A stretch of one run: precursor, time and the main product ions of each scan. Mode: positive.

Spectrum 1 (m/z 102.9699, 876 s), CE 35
#mass;RA
94.8665;151
86.0596;999
81.0826;145
72.9076;137

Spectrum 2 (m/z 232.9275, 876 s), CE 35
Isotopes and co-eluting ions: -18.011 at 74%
#mass;RA
229.5912;171
176.5783;147
176.4160;144
173.4617;999
138.4701;175
123.5272;171
88.5407;142
79.8197;148
79.2953;163
77.1132;137
67.1066;175

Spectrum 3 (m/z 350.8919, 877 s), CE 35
#mass;RA
265.0285;284
254.1858;373
203.9010;284
142.1824;342
90.9762;999

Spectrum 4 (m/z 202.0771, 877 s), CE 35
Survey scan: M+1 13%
#mass;RA
202.0770;999
176.5443;38
173.4649;70
173.4558;105
114.4916;30
109.6240;30
102.0909;45
101.9440;29
83.3505;32
58.7001;34

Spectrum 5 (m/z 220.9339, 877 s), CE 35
#mass;RA
192.9480;279
187.1248;263
170.0636;317
90.9761;999

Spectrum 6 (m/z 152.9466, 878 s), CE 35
#mass;RA
130.1499;523
108.0439;882
107.0004;899
102.0215;999
75.1007;438

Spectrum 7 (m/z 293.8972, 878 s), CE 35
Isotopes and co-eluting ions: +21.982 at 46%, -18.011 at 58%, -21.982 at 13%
#mass;RA
184.8747;924
179.8723;845
173.1686;835
95.1190;952
67.9553;999
59.9944;897

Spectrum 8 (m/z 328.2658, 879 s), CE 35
#mass;RA
304.2281;182
244.2599;143
146.0687;144
117.0725;353
98.9837;781
93.0362;999
75.0257;436

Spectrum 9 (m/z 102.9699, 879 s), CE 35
#mass;RA
86.0596;999
62.3053;125
60.2583;119
58.2011;121

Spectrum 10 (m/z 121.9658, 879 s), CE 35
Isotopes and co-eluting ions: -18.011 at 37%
#mass;RA
118.8663;364
94.0649;815
93.9427;335
93.0568;999
80.0491;360
71.9719;408

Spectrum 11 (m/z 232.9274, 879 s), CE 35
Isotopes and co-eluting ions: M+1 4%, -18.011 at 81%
#mass;RA
222.1037;999
105.0946;844
99.0532;970
76.9861;801

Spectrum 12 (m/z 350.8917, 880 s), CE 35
#mass;RA
249.1728;514
224.0720;581
182.0930;509
90.9762;999

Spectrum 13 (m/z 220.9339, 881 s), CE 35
#mass;RA
217.1923;192
207.5566;239
173.4648;444
173.4561;372
154.3617;194
126.9488;229
114.3375;224
90.9762;999
82.8252;224
80.7883;217
80.5130;191
68.5306;177
61.8405;229

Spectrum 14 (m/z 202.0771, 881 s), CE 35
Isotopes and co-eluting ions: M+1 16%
#mass;RA
202.0770;999
189.8718;40
173.4615;300
169.4743;34
119.6497;36
116.7899;35
104.8194;37
97.6845;34
96.4997;35
83.6503;38
73.9502;38

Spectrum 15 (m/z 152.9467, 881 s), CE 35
#mass;RA
130.0162;831
126.1208;463
108.0440;704
107.0003;999
102.0216;394

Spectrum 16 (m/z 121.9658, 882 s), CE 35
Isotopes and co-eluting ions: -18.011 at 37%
#mass;RA
106.9519;423
94.0646;999
93.0567;717
80.9011;370
80.0491;923
74.9845;361

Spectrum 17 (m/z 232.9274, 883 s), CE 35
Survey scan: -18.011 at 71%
#mass;RA
215.1290;898
193.0480;849
168.1791;828
84.8717;831
73.0257;999
57.0648;874

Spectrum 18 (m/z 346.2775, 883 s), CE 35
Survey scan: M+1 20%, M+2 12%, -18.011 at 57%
#mass;RA
304.2294;882
286.2182;105
205.9086;94
117.0725;418
93.9823;93
93.0362;999
79.9294;99
75.0257;435

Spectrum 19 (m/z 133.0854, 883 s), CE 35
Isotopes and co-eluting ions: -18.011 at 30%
#mass;RA
125.0438;605
121.0119;620
72.0805;999

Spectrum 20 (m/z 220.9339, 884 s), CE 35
#mass;RA
185.1952;187
131.9622;190
118.0251;214
90.9762;999
57.0277;177

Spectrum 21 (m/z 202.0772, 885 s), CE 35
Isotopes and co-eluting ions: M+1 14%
#mass;RA
202.0770;999
173.4584;122
167.8798;33
124.2139;41
89.7448;33
68.4319;35
65.1863;30
61.6745;31
61.4817;29
60.7660;29
60.4357;31

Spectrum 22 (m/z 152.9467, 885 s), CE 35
#mass;RA
136.0820;791
112.8786;642
107.0004;999
100.9298;799
100.9257;653
81.9398;679
71.0715;580
68.9981;612

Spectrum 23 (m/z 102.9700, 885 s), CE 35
#mass;RA
97.3517;132
86.0597;999
74.6753;153
64.5758;152
64.4167;156
63.7565;163
61.2797;190
58.0250;143

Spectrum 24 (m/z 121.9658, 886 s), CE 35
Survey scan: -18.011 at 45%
#mass;RA
100.9371;449
94.0647;999
93.0571;887
81.9745;450
80.0490;566
73.9231;504
62.9287;954

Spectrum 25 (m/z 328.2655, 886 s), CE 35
#mass;RA
304.2291;314
283.1730;153
202.0117;159
187.0530;158
158.0638;154
117.0726;237
98.9837;999
93.0361;642
89.0593;213
87.0752;138
78.9716;144
75.0257;280

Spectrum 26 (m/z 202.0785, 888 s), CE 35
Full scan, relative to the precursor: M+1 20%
#mass;RA
202.0770;999
148.0956;31
148.0043;36
146.8089;29
117.1043;33
104.1137;30
68.0607;32

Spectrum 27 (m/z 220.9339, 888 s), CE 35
#mass;RA
193.9514;413
169.9922;483
146.9788;384
137.1043;360
94.8763;443
90.9762;999
83.8805;373
70.0378;421
57.9981;427

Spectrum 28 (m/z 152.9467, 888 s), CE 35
#mass;RA
130.0162;858
107.0002;999
67.9372;487

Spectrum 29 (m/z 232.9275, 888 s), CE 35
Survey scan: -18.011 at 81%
#mass;RA
179.0500;943
128.8479;850
61.0892;999
57.0679;996
55.9897;854
54.0269;865

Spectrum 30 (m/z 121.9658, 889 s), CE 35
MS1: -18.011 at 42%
#mass;RA
114.8575;387
108.0616;442
94.0647;680
93.0569;999
80.0491;512
62.9287;765

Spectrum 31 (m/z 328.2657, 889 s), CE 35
#mass;RA
307.8746;165
304.2304;272
283.1741;325
240.1265;153
223.8820;201
204.7842;149
179.0736;148
134.1695;139
117.0725;341
98.9837;999
93.0361;839
89.0593;227
75.9713;161
75.0257;208

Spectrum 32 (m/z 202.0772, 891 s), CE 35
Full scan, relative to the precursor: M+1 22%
#mass;RA
202.0770;999
181.8030;34
174.1996;30
117.9868;30
75.1001;32

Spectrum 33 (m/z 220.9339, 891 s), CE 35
#mass;RA
182.8539;335
178.0654;359
174.9373;315
159.9674;329
131.1207;319
126.0738;266
98.1261;259
90.9761;999

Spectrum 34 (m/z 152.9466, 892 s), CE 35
#mass;RA
130.0163;756
107.0005;999
102.0215;759
85.0618;771
74.0725;819
64.9958;641
54.9696;559

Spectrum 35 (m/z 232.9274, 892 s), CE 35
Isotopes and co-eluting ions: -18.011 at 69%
#mass;RA
223.0487;936
219.1812;998
212.2555;950
114.8680;862
73.9578;795
64.9137;999

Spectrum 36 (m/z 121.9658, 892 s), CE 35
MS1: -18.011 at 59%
#mass;RA
94.0647;999
93.0568;540
80.0491;523

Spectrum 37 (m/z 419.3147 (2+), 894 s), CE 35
#mass;RA
518.7642;274
499.0908;234
483.2195;284
439.9948;301
203.0132;206
192.5063;218
173.5230;183
173.4632;999
173.4540;490
172.0509;181
167.5215;197
165.7055;211
149.0226;601
141.7860;164
137.0016;185
136.9676;177
134.5899;189
133.1279;173
132.5413;180
132.3639;181
131.3929;163
96.0327;135

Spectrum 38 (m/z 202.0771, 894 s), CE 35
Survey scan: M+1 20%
#mass;RA
202.0769;999
196.0692;30
164.8067;36
161.8836;35
104.9722;36
102.0909;54
61.8897;31

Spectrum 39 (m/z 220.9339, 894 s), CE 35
#mass;RA
169.9837;205
169.1391;242
160.1620;222
144.9280;220
113.0668;214
90.9761;999
73.1042;307
62.9206;206

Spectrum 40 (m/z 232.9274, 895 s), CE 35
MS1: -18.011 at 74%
#mass;RA
228.1596;901
185.0921;999
151.1442;859
55.9515;828

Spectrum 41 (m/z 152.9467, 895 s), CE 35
#mass;RA
126.0547;607
107.0003;614
102.0214;999
98.1303;513
86.9652;542
57.9543;560
55.9747;491

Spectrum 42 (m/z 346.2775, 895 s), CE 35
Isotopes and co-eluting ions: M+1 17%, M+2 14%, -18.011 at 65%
#mass;RA
304.2294;944
293.2973;116
286.2182;136
272.1661;118
259.0254;101
153.1115;108
117.0725;306
116.0523;139
93.0362;999
75.0257;475
69.9735;92

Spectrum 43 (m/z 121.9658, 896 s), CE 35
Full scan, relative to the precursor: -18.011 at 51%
#mass;RA
94.0646;864
93.0567;719
80.0491;999
50.9688;440

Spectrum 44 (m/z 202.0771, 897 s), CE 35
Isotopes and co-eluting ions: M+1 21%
#mass;RA
202.0770;999
176.9659;31
175.9733;39
170.8226;35
110.8644;30
102.0907;45
84.0726;32

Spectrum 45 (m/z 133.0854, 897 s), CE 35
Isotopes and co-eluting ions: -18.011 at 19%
#mass;RA
100.6204;720
88.3203;661
87.2573;734
86.6403;733
78.5919;658
72.0804;999
67.2814;873
65.3914;648

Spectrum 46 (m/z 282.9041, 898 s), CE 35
#mass;RA
239.8326;272
225.8025;283
174.1070;281
146.0686;308
125.9094;280
117.9615;324
110.8625;257
89.0593;999
62.9406;278
62.0354;245

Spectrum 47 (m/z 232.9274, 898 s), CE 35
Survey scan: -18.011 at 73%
#mass;RA
201.6845;355
174.8562;376
173.4565;999
169.4342;345
104.2620;374
102.8538;339
99.4447;331
89.8426;354
82.6076;329
81.3702;336
77.2355;330

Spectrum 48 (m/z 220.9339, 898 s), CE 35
#mass;RA
173.4640;774
173.4551;520
171.5928;262
134.2598;231
133.0979;271
110.1726;366
104.5182;264
90.9761;999
89.6476;264
80.6726;281
68.2081;256
53.8145;318

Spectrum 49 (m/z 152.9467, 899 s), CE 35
#mass;RA
140.3347;629
130.0159;800
111.7857;625
108.0439;787
107.0002;999
90.6029;637
81.1720;715
77.4993;577
58.6972;640
56.8094;521
56.7385;590
53.1768;522

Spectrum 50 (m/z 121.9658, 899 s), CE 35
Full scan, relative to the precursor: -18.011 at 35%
#mass;RA
100.8642;505
94.0646;853
93.0570;999
91.0333;532
80.0491;731

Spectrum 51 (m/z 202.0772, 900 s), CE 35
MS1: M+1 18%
#mass;RA
202.0770;999
95.8708;37
90.0111;31
79.0537;32
66.8917;31

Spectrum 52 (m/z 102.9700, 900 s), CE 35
#mass;RA
86.0596;999
77.9520;96
73.8759;87
57.9276;96

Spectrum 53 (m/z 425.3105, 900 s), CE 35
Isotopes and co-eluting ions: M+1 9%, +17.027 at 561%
#mass;RA
414.7159;942
369.4074;872
356.3117;999
279.7257;791

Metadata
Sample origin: Homo sapiens
MS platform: Obitrap ID-X Tribrid
Sample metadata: material: tibial bone; clinical group: deceased body donor; decomposition stage: Fresh; time: 2-10 days (fresh, pre-placement); method: HILIC, positive ESI, metabolomics
Data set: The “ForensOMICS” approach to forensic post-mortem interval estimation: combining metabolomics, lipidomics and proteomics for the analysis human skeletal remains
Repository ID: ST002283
